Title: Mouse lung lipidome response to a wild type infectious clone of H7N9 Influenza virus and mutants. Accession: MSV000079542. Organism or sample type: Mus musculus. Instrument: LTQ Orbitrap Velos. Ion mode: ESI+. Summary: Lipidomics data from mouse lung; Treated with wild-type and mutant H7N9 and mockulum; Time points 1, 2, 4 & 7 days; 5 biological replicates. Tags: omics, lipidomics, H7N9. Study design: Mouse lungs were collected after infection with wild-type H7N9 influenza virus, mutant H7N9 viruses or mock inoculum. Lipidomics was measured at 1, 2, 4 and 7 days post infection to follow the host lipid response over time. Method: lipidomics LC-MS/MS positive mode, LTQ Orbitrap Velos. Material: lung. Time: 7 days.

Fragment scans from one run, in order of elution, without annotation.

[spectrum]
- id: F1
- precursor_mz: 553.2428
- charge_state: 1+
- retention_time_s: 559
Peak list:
341.284   160
413.209   156
461.219   301
472.270   258
477.293   209
493.379   179
495.380   684
508.269   271
535.021   1000
536.203   296

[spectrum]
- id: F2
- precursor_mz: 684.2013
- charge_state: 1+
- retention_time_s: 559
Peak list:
149.045   325
221.084   399
225.043   360
239.095   184
285.010   198
299.062   156
341.018   786
355.070   723
359.028   1000
429.089   347

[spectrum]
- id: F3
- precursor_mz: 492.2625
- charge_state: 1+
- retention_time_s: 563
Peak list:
165.031   22
297.125   20
353.187   222
391.143   128
447.206   1000

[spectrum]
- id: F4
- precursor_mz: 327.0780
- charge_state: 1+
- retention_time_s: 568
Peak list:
105.018   141
163.153   48
174.911   109
205.198   35
250.982   1000
267.294   63
281.260   40
282.101   33
291.233   80
309.199   350

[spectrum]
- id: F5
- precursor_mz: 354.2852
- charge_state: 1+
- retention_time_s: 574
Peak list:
103.041   1000
175.055   703
266.949   27
309.250   55
336.404   117
337.253   351

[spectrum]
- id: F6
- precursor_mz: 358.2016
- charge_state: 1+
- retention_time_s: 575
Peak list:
91.054   415
92.894   326
95.127   269
101.988   313
149.024   436
299.224   1000
312.971   722
328.750   357
352.379   353

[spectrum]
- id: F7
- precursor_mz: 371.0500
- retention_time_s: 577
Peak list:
128.977   337
147.032   216
195.035   188
241.118   294
259.163   1000
311.161   158
315.192   182
329.003   703
353.251   305
355.093   354

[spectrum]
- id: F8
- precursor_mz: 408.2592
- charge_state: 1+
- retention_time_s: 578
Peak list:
97.128   80
113.054   78
211.221   83
278.291   167
329.203   86
345.237   272
362.737   83
363.362   1000
390.231   408
391.305   206

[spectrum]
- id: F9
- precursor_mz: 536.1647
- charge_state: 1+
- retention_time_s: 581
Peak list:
149.045   612
167.055   124
221.084   123
223.063   107
281.051   820
299.062   1000
341.018   116
344.976   238
359.029   151
415.037   480

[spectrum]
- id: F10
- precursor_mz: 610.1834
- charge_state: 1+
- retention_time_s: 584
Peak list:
149.045   192
221.084   308
239.095   138
281.051   168
285.009   348
299.062   198
355.070   1000
400.985   135
415.036   93
418.995   75

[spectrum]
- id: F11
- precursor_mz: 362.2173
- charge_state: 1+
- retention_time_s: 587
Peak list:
99.088   321
148.960   170
247.072   1000
265.134   160
280.968   48
303.155   48
317.214   49
319.029   63
345.228   231
346.058   116

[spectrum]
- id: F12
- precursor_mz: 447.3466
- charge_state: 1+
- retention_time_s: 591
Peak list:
141.095   398
289.138   457
307.185   177
311.316   97
353.210   615
354.213   100
391.141   1000
392.113   202
429.280   100
431.014   381

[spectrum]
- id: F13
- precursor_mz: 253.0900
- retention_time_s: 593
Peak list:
125.134   99
151.129   67
165.143   70
193.180   208
195.039   236
197.245   150
207.135   100
210.992   280
217.147   312
235.166   1000

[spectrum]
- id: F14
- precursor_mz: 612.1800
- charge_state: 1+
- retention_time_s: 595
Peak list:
149.045   249
221.084   353
285.010   249
287.006   246
299.061   206
301.058   182
355.069   678
356.070   368
357.067   1000
402.982   138

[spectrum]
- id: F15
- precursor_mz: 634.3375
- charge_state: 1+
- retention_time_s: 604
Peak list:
506.211   367
520.256   580
521.318   83
532.295   95
536.430   149
551.252   258
565.402   1000
566.336   101
616.361   92
617.447   363

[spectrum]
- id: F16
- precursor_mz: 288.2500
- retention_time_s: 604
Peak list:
106.086   1000
177.067   27
178.071   91
227.200   310
270.242   50
288.253   503

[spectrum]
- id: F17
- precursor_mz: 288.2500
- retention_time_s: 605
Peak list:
106.061   1000
178.089   41
226.227   48
227.206   357
228.205   41
243.174   47
244.141   34
270.285   153
271.227   108

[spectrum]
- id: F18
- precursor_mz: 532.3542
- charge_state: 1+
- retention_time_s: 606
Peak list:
319.110   42
375.172   1000
431.234   836
487.297   287
532.356   52

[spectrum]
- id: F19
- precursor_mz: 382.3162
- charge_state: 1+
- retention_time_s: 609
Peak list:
103.065   1000
175.060   349
319.329   83
322.235   21
336.337   66
337.205   318
346.298   30
354.267   25
364.250   170
365.285   280

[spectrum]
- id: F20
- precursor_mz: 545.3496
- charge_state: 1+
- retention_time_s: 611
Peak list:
435.326   152
446.475   158
447.281   229
464.503   141
481.710   222
482.440   233
500.163   397
510.512   157
527.338   1000
528.304   211

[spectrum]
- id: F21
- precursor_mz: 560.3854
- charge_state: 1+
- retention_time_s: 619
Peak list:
335.293   122
341.235   112
461.214   587
462.251   129
479.398   178
497.433   715
502.548   121
515.303   898
542.492   1000
543.362   716

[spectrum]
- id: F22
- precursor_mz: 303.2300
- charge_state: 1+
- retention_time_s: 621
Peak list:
183.056   48
187.080   55
189.215   45
201.066   132
233.135   45
243.217   65
257.166   116
267.143   291
285.170   1000
286.228   49

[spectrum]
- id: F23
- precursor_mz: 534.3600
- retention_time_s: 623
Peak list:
432.253   93
433.241   178
488.396   185
489.324   1000

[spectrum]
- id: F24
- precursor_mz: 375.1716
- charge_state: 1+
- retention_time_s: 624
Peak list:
263.047   491
319.110   1000
375.172   531

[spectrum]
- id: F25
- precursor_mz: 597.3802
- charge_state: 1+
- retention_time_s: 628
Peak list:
499.460   304
507.456   245
509.437   197
528.227   332
534.368   251
541.082   550
551.690   253
575.310   250
579.370   1000
580.213   432

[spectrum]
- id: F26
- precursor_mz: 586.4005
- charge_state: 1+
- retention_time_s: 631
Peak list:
431.369   206
487.328   1000
505.283   141
523.431   290
526.432   425
541.362   355
545.259   147
568.265   463
569.326   267
577.805   122

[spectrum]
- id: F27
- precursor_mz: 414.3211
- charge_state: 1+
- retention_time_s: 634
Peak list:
111.114   123
137.156   148
144.967   326
193.136   373
211.157   1000
217.153   279
235.202   170
351.302   206
355.247   653
369.228   220

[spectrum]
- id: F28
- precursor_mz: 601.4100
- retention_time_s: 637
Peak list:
115.123   1000
162.033   59
184.808   51
198.974   291
210.162   76
327.405   59
446.535   63
505.124   57
509.201   517
563.593   58

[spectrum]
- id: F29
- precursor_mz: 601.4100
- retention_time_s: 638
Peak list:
199.062   286
488.304   191
502.538   183
503.456   213
509.323   1000
510.291   281
545.317   229
556.341   407
583.465   772
584.495   688

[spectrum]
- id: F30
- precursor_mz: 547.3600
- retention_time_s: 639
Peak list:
362.319   77
405.439   58
446.258   41
487.328   133
488.380   77
502.248   1000
502.927   89
529.235   180
530.233   88
538.468   40

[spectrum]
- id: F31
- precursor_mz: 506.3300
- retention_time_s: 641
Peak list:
353.187   58
375.170   66
376.174   221
377.178   350
405.154   20
432.237   186
433.240   656
461.221   1000
489.303   394

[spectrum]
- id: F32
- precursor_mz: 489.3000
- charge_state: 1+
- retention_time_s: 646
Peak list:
319.109   59
320.113   237
321.115   201
375.170   109
376.175   672
377.178   1000
432.239   27
433.241   89

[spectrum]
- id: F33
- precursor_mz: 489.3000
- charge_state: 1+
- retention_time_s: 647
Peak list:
376.227   64
377.203   110
431.339   25
432.303   302
433.280   1000

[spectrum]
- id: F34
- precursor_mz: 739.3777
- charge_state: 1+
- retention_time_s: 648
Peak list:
554.558   355
641.711   355
651.330   269
672.502   370
677.080   311
681.310   306
703.574   352
704.688   351
721.455   1000
722.641   380

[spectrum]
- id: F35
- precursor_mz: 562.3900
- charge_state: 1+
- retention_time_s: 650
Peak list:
155.104   133
481.300   166
499.440   573
503.708   174
517.369   1000
526.492   160
527.415   229
544.521   607
545.395   176
553.813   176

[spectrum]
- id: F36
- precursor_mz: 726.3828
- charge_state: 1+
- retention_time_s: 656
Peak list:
532.212   319
628.745   697
645.460   201
663.490   326
666.969   462
681.481   599
686.148   417
690.253   207
708.412   1000
709.493   243

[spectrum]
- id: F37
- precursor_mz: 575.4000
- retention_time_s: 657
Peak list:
263.252   172
405.476   151
487.571   228
488.433   1000
501.460   199
515.089   189
517.363   302
530.032   546
540.141   195
557.653   785

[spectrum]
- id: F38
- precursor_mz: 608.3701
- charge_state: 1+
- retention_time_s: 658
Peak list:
465.471   263
478.403   227
507.471   206
510.504   284
545.369   279
548.334   448
563.277   886
573.543   215
590.506   940
591.386   1000

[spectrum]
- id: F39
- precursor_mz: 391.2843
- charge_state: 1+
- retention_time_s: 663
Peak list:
113.020   348
148.966   1000
166.914   197
261.159   190
279.104   993
335.052   29
346.291   36
373.192   74
374.187   23

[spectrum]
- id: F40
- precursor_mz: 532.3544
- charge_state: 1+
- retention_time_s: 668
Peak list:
319.110   40
375.172   1000
431.235   779
487.297   269
532.355   57

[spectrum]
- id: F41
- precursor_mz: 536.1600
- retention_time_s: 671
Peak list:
149.045   630
167.055   139
184.073   113
221.084   127
281.051   836
299.062   1000
341.018   123
344.976   257
359.028   145
415.036   381

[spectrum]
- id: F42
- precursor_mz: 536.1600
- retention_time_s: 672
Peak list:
281.009   267
434.222   25
489.346   33
490.289   168
491.290   85
503.117   396
519.097   1000
519.850   50

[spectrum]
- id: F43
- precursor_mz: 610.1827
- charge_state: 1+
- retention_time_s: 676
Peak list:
149.045   183
221.084   286
239.095   139
281.051   172
285.010   287
299.062   187
355.070   1000
400.984   127
415.036   91
418.996   61

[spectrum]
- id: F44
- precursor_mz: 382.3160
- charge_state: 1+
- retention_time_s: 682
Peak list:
103.019   1000
175.035   472
319.301   90
322.098   55
323.064   38
326.305   43
337.291   475
340.138   47
364.405   271
365.314   99

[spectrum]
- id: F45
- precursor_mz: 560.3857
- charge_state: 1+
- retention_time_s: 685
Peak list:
403.256   197
487.331   284
497.338   678
500.320   178
504.280   235
514.125   282
515.370   1000
542.212   884
543.368   223
553.661   387

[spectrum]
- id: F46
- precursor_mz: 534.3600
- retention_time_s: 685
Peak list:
195.002   42
375.173   70
376.175   445
377.178   528
431.235   46
432.237   435
433.240   1000
488.300   102
489.303   687
534.361   218

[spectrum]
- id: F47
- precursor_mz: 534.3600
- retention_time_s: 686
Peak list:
432.294   92
433.270   161
487.722   27
488.392   196
489.354   1000

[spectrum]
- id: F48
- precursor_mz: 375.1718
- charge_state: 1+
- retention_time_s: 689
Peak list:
263.047   493
319.110   1000
375.172   534

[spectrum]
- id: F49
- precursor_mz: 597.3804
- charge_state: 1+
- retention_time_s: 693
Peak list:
355.265   320
412.321   246
521.439   230
534.170   321
539.476   298
551.226   317
552.247   745
553.281   302
579.394   1000
580.244   615

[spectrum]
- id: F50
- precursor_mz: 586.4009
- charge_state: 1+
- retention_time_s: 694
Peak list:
362.345   119
431.252   174
435.354   81
487.250   688
488.164   69
509.243   71
523.355   217
541.258   165
568.138   167
569.364   1000

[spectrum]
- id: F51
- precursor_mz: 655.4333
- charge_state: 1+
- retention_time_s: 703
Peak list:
195.088   62
371.260   76
470.345   64
543.231   83
545.344   1000
597.346   351
599.266   443
607.285   80
619.407   65
637.418   140

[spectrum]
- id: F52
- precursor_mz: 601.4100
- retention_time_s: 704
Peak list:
198.983   185
452.310   54
504.144   64
509.242   1000
510.257   125
520.540   50
538.491   52
556.279   75
583.364   287
584.462   530

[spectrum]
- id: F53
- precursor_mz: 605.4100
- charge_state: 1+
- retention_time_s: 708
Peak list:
265.219   58
542.361   22
545.415   21
546.393   159
547.364   1000
560.320   32
587.242   40

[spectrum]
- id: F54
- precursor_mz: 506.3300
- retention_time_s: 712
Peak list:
320.115   55
321.114   56
375.173   173
376.175   644
377.179   1000
387.172   77
432.241   114
433.241   556
444.976   45
489.303   109

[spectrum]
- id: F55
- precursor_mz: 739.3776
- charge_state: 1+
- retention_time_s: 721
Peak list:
209.199   212
545.408   406
554.571   495
613.848   434
623.720   342
641.646   968
647.299   336
694.521   748
721.644   1000
722.510   400

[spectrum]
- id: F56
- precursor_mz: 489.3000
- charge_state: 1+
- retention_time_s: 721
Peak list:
289.129   36
320.112   158
321.115   171
353.025   31
375.172   79
376.175   665
377.178   1000
387.900   29
433.241   142
444.546   30

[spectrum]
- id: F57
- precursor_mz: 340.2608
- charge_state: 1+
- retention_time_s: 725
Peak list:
267.231   315
280.129   300
281.982   152
284.175   120
291.965   136
295.200   916
304.330   231
305.335   113
322.223   1000
323.140   246

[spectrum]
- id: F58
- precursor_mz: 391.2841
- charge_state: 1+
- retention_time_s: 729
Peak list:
113.077   328
148.966   942
166.977   218
261.125   237
279.121   1000
331.324   24
373.371   58

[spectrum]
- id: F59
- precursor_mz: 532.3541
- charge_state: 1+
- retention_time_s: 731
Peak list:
319.109   36
375.172   1000
431.234   787
487.297   268
532.355   52

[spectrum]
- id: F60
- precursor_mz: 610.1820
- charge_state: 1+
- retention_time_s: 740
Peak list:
149.045   216
221.084   322
239.095   136
266.998   75
281.051   161
285.010   384
299.062   210
355.070   1000
400.984   135
415.037   112

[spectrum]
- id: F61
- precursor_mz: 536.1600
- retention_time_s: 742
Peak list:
149.045   546
167.055   107
221.084   143
223.063   128
281.051   966
299.062   1000
341.018   124
344.977   181
359.029   142
415.036   591

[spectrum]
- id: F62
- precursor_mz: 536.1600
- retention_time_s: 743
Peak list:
281.011   218
433.335   22
434.375   50
489.370   54
490.321   243
491.357   158
503.146   403
519.125   1000

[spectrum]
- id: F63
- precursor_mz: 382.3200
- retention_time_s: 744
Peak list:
103.022   1000
152.076   28
174.996   545
322.111   27
322.952   28
323.672   32
326.232   73
337.152   523
364.300   285
365.275   104

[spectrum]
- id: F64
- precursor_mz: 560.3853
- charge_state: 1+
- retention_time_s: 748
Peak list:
173.175   143
388.373   112
403.305   189
479.498   190
487.265   437
497.355   357
500.276   178
502.587   332
515.377   1000
543.352   322

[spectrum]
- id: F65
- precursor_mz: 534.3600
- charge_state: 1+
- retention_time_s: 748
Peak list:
195.003   49
375.171   149
376.175   857
377.178   993
431.236   48
432.238   467
433.240   1000
488.307   43
489.303   380
534.362   90

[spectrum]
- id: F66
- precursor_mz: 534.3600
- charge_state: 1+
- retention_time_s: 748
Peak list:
432.303   115
433.277   183
487.472   28
488.407   332
489.346   1000

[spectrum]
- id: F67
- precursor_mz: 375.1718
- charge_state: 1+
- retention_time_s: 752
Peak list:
263.047   495
319.109   1000
375.172   521

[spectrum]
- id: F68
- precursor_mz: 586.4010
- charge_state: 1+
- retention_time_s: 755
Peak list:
431.396   165
487.376   1000
505.377   54
523.377   221
526.369   189
541.529   209
545.333   175
568.441   225
569.548   280
586.408   153

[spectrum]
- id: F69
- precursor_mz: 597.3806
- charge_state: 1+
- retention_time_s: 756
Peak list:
355.279   313
449.178   313
534.417   479
537.500   319
539.219   287
541.318   429
551.770   588
552.406   802
579.310   747
580.199   1000

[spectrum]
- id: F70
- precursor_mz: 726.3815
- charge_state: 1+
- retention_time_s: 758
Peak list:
365.330   301
628.627   1000
639.420   402
645.363   319
663.526   272
681.562   324
690.204   642
708.428   718
709.603   339
724.680   322

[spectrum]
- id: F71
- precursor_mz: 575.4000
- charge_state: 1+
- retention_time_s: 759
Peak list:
471.222   737
477.216   148
488.264   654
490.413   343
529.870   183
530.474   1000
531.467   206
539.151   174
557.313   270
558.289   207

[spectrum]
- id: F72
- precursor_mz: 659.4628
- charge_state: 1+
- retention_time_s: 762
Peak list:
321.363   297
411.464   318
561.655   632
585.486   348
600.052   317
601.336   1000
614.364   984
624.428   294
641.498   298
642.411   639

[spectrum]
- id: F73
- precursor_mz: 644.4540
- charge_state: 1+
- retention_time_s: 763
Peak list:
435.253   197
487.292   204
546.432   159
563.334   300
581.463   476
586.407   173
599.423   436
608.367   130
626.432   435
627.460   1000

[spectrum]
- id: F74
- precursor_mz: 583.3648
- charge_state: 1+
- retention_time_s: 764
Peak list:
440.418   268
485.504   279
523.275   244
525.355   806
527.269   345
532.969   257
538.114   646
565.414   1000
566.306   256
574.424   247

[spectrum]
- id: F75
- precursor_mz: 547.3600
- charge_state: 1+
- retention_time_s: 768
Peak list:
405.316   62
487.378   111
488.413   38
489.336   36
501.442   73
502.314   1000
503.190   29
529.466   168
530.400   352
538.660   39

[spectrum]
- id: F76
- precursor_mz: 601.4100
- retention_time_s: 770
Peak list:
450.224   310
502.280   515
516.334   929
538.345   289
541.651   247
543.473   248
545.303   764
556.354   336
583.442   707
584.492   1000

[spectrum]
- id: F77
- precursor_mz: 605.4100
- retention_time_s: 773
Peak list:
265.301   30
545.528   27
546.396   172
547.362   1000
560.504   53
587.428   21

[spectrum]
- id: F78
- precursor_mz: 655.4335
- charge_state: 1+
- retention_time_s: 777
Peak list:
371.389   63
470.478   70
516.541   98
545.497   1000
595.495   71
596.830   66
597.531   453
599.382   494
607.292   119
637.397   132

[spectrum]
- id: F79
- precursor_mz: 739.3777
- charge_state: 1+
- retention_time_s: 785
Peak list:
287.009   284
554.508   1000
641.211   503
645.251   396
654.484   357
676.532   269
681.952   503
689.948   515
721.490   971
722.617   484

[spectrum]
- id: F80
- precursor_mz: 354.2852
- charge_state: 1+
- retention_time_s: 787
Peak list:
103.016   1000
175.062   715
255.202   21
267.058   34
309.171   93
336.267   96
337.217   399

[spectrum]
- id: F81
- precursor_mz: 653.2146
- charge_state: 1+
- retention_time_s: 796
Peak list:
341.303   326
468.413   696
577.335   976
594.575   690
595.398   627
597.255   408
608.382   407
617.442   312
634.543   354
635.455   1000

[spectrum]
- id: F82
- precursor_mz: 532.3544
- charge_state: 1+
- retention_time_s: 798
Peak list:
319.109   44
375.172   1000
431.235   809
487.297   260
532.354   50

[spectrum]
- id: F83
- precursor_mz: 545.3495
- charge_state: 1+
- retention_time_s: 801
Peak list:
369.350   150
448.412   150
464.309   176
482.249   151
485.243   181
499.423   244
500.478   176
527.434   1000
528.590   240
529.809   182

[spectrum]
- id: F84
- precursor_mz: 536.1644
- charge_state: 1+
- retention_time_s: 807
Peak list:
149.045   596
167.055   123
221.084   128
223.063   117
281.051   888
299.062   1000
341.018   132
344.976   266
359.028   181
415.036   531

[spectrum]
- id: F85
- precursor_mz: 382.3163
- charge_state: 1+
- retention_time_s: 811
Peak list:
103.070   1000
123.095   24
175.064   544
322.350   32
325.145   22
326.363   26
337.320   313
340.200   74
364.217   290
365.296   123

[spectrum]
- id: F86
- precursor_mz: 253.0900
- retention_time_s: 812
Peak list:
165.007   120
169.124   59
175.000   52
177.138   80
193.024   87
195.025   153
207.146   213
210.937   523
217.099   158
235.148   1000

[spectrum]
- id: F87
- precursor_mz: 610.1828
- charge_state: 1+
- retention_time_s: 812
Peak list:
149.045   170
221.084   293
239.095   119
281.051   166
285.010   288
299.062   183
355.070   1000
400.985   116
415.036   101
418.995   64

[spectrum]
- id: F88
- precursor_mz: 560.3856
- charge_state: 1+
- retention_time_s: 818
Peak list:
388.259   123
403.198   167
459.321   118
479.359   116
497.397   154
500.153   112
515.376   1000
525.352   189
542.441   461
543.385   338

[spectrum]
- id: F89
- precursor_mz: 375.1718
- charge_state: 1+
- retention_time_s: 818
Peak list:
263.047   495
319.109   1000
375.172   510

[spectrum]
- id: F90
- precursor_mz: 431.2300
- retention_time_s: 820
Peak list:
98.984   1000
149.045   27
208.953   121
210.950   69
263.046   85
311.294   35
319.109   317
343.015   25
361.025   51
375.172   311

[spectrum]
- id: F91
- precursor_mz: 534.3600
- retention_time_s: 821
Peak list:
195.003   51
375.169   75
376.175   424
377.178   509
432.237   433
433.240   1000
475.240   59
488.301   107
489.303   834
534.360   346

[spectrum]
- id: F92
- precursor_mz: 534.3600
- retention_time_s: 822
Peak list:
432.250   92
433.265   181
488.372   185
489.319   1000

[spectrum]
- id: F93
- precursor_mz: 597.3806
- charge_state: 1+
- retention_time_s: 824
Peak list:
271.169   472
409.492   384
525.915   369
534.697   482
537.214   524
541.277   868
552.315   752
567.145   476
579.564   1000
580.529   608

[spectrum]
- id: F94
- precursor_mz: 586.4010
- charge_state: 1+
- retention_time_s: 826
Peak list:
431.304   122
487.436   1000
488.385   63
505.342   123
523.486   152
526.396   167
530.353   80
541.389   191
568.348   264
569.470   544

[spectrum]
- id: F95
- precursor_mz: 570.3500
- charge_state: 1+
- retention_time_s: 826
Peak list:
104.107   39
125.000   27
184.073   1000
185.077   324
186.078   205
552.336   23

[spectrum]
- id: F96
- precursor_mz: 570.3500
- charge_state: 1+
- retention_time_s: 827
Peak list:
184.039   644
185.032   214
186.039   128
385.276   97
525.385   46
550.416   28
552.383   1000
553.327   61

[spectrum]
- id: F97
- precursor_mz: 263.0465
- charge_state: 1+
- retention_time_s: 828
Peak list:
121.134   100
123.071   66
149.140   100
203.065   126
205.102   148
220.949   172
221.945   58
244.222   134
245.203   1000
246.243   103

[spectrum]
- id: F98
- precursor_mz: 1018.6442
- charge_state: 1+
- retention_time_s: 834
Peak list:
531.335   1000
532.322   801
647.597   71
931.611   103
934.419   106
954.698   79
956.720   105
973.720   204
989.272   102
1000.456   206

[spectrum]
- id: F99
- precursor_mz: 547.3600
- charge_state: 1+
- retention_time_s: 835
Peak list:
184.037   96
405.448   49
487.268   158
488.279   197
491.328   37
501.397   93
502.333   1000
528.316   109
529.387   519
530.411   606

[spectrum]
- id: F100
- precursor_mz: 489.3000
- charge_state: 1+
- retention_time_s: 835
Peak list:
184.073   31
263.042   26
319.111   39
320.113   132
321.116   153
375.173   74
376.175   634
377.178   1000
432.237   42
433.241   202
